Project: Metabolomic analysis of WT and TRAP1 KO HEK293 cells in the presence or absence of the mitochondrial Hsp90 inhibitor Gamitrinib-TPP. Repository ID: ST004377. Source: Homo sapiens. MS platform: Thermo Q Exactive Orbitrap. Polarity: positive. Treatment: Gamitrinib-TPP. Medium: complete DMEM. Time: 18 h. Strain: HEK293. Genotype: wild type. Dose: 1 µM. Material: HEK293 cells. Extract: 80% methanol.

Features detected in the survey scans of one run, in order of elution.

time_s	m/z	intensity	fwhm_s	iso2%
667	409.088	4.6e4	13	-
667	994.219	4.3e4	8	-
667	186.185	3.6e4	17	-
667	320.091	2.9e4	12	-
668	266.123	2.4e5	13	-
668	211.069	9.6e4	12	-
668	183.062	9.4e4	38	-
668	369.067	8.2e4	17	-
668	139.050	5.9e4	32	-
668	363.187	5.9e4	11	-
668	387.106	4.9e4	11	-
668	480.117	3.6e4	11	-
668	972.236	3.0e4	11	-
668	164.136	3.0e4	9	-
668	407.097	2.2e4	7	-
670	222.055	2.5e5	43	-
670	126.055	8.9e4	26	-
670	323.145	8.4e4	14	-
670	338.156	5.8e4	20	-
670	241.227	4.8e4	24	-
670	150.076	4.6e4	15	-
670	254.069	3.7e4	17	-
670	248.113	3.6e4	11	-
670	365.137	3.1e4	10	-
670	321.221	2.9e4	15	-
670	202.123	2.9e4	18	-
670	121.086	2.9e4	14	-
670	479.246	2.8e4	14	-
670	180.102	2.8e4	29	-
670	341.101	2.5e4	6	-
670	228.111	1.8e4	10	-
671	131.118	8.3e4	27	-
671	156.071	5.1e4	14	-
671	156.138	5.0e4	30	-
671	304.175	3.3e4	9	-
671	624.165	3.0e4	7	-
672	216.063	2.3e5	15	-
672	238.045	7.9e4	10	-
672	249.096	7.7e4	11	-
672	316.043	4.2e4	10	-
672	165.988	3.9e4	12	-
672	248.160	3.8e4	16	-
672	124.076	3.6e4	17	-
672	100.039	3.6e4	17	-
672	108.068	3.2e4	33	-
672	233.113	3.1e4	26	-
672	337.197	3.0e4	15	-
672	224.088	2.8e4	17	-
672	130.046	2.7e4	10	-
672	140.082	2.5e4	20	-
672	290.064	2.1e4	17	-
672	225.135	2.1e4	9	-
672	103.131	1.8e4	23	-
673	294.061	2.9e5	12	-
673	277.038	5.9e4	9	-
673	207.972	5.2e4	12	-
673	590.178	5.1e4	6	-
673	126.128	3.9e4	20	-
673	160.097	3.1e4	10	-
673	152.082	2.9e4	27	-
673	111.066	2.4e4	7	-
673	136.022	2.0e4	6	-
673	318.065	2.0e4	6	-
673	96.922	1.9e4	7	-
673	239.089	1.8e4	10	-
673	537.166	1.8e4	11	-
673	159.065	1.7e4	10	-
674	88.039	1.2e5	16	-
674	345.127	8.0e4	11	-
674	340.015	4.7e4	9	-
674	389.178	4.1e4	12	-
674	184.027	3.3e4	9	-
674	127.050	3.0e4	27	-
674	310.036	3.0e4	5	-
674	259.190	2.8e4	22	-
674	113.046	2.7e4	22	-
674	244.191	2.6e4	33	-
674	242.284	2.5e4	20	-
674	175.119	2.3e4	22	-
674	142.948	2.3e4	9	-
674	188.040	2.2e4	5	-
674	610.184	2.2e4	23	-
674	173.165	1.7e4	16	-
676	202.071	2.1e5	16	-
676	214.059	1.8e5	10	-
676	366.109	6.0e4	33	-
676	139.027	5.9e4	18	-
676	312.067	5.6e4	10	-
676	298.030	5.1e4	9	-
676	364.047	4.3e4	11	-
676	471.162	3.9e4	10	-
676	140.032	3.3e4	9	-
676	227.061	3.1e4	23	-
676	342.065	2.9e4	6	-
676	378.116	2.8e4	7	-
676	141.091	2.3e4	10	-
676	338.051	2.1e4	9	-
676	210.022	2.0e4	7	-
676	213.160	1.8e4	12	-
676	228.232	1.7e4	15	-
